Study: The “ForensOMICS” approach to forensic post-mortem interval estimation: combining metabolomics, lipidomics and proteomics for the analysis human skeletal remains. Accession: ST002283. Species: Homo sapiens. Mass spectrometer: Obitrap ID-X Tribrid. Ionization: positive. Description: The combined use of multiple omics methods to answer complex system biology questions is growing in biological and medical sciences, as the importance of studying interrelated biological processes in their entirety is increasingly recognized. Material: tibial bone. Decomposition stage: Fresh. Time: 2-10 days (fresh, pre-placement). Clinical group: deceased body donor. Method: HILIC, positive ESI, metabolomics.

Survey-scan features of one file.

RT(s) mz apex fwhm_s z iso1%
174 437.2353 6.4e4 9 - -
174 372.2597 6.4e4 2 - -
174 296.1224 6.3e4 10 - -
174 366.1766 6.2e4 3 - -
174 208.1327 6.0e4 4 - -
175 159.1123 8.8e4 4 - -
175 326.2066 1.1e5 8 - -
175 512.3069 7.6e4 4 - -
175 269.0738 7.3e4 2 - -
175 274.2733 6.4e4 10 - -
175 185.1279 6.0e4 3 - -
176 494.8109 3.6e5 5 - -
176 328.1859 3.5e5 3 - -
176 907.5612 2.9e5 6 2 95
176 350.1683 2.5e5 4 - -
176 300.2890 2.1e5 4 - -
176 127.0498 1.9e5 3 - -
176 313.2478 1.6e5 4 - -
176 471.7950 1.4e5 6 - -
176 386.2396 1.3e5 5 - -
176 865.0399 1.2e5 3 - -
176 282.2784 1.2e5 4 - -
176 453.7846 1.1e5 5 - -
176 110.0597 1.1e5 5 - -
176 130.1619 1.0e5 5 - -
176 393.2098 8.3e4 7 - -
176 351.1656 7.7e4 4 - -
176 207.0871 7.3e4 2 - -
176 312.1910 6.2e4 5 - -
177 326.2317 1.2e5 5 - -
177 324.1525 1.4e5 5 - -
178 343.1608 3.0e5 4 1 18
178 286.1390 2.3e5 4 - -
178 365.1429 2.2e5 4 - -
178 384.2355 1.8e5 4 - -
178 929.5742 1.8e5 7 2 107
178 143.1175 1.8e5 4 - -
178 254.1128 1.5e5 6 - -
178 344.1925 1.2e5 3 - -
178 973.6001 1.2e5 7 2 77
178 401.2142 1.1e5 3 - -
178 302.1703 1.1e5 5 - -
178 308.1210 1.0e5 4 - -
178 951.5876 1.0e5 8 2 107
178 320.1597 7.0e4 5 - -
178 227.1860 6.7e4 4 - -
178 511.8278 6.5e4 10 - -
178 126.0910 6.2e4 5 - -
178 640.4026 3.4e5 5 3 100
178 286.1754 3.3e5 6 1 12
178 362.2532 3.3e5 5 1 17
178 183.0759 3.1e5 4 - -
178 655.0783 2.7e5 5 3 88
178 308.1574 2.4e5 5 - -
178 160.0964 1.9e5 4 - -
178 242.1744 1.8e5 6 - -
178 230.1129 1.7e5 4 - -
178 669.7536 1.5e5 8 3 109
178 267.1697 1.4e5 4 - -
178 252.0949 1.2e5 3 - -
178 388.2188 1.2e5 4 - -
178 322.1368 1.1e5 4 - -
178 344.2425 8.8e4 5 - -
178 454.2291 8.4e4 5 - -
178 294.1423 8.2e4 7 - -
178 348.1528 8.1e4 3 - -
178 326.1703 7.2e4 9 - -
178 583.4089 7.0e4 11 - -
178 467.2851 6.8e4 3 - -
178 459.1901 6.5e4 5 - -
178 154.0858 6.4e4 5 - -
178 510.3181 6.1e4 4 - -
179 267.1309 3.2e5 4 - -
179 300.1546 3.1e5 4 - -
179 371.2399 1.2e5 5 - -
179 256.1285 1.1e5 9 - -
179 150.1273 9.6e4 3 - -
179 421.1691 8.9e4 3 - -
179 213.0864 6.9e4 4 - -
179 324.1158 6.3e4 4 - -
179 290.2066 6.3e4 2 - -
179 399.1870 9.4e4 4 - -
180 214.1180 3.0e5 4 - -
180 143.0811 9.7e4 6 - -
180 506.3161 8.5e4 5 - -
180 180.1377 5.9e4 4 - -
181 483.2918 2.6e5 3 1 24
181 462.2904 1.4e5 5 - -
181 505.2738 1.4e5 3 - -
181 343.1372 9.8e4 4 - -
181 321.1541 9.3e4 10 - -
181 418.2644 2.3e5 5 1 18
181 264.1313 1.9e5 4 - -
181 384.2240 1.4e5 17 - -
181 166.0970 1.3e5 4 - -
181 304.1283 1.1e5 5 - -
181 413.2390 6.9e4 5 - -
182 167.0786 2.5e5 4 - -
182 357.2117 2.1e5 8 - -
182 406.2057 1.1e5 5 - -
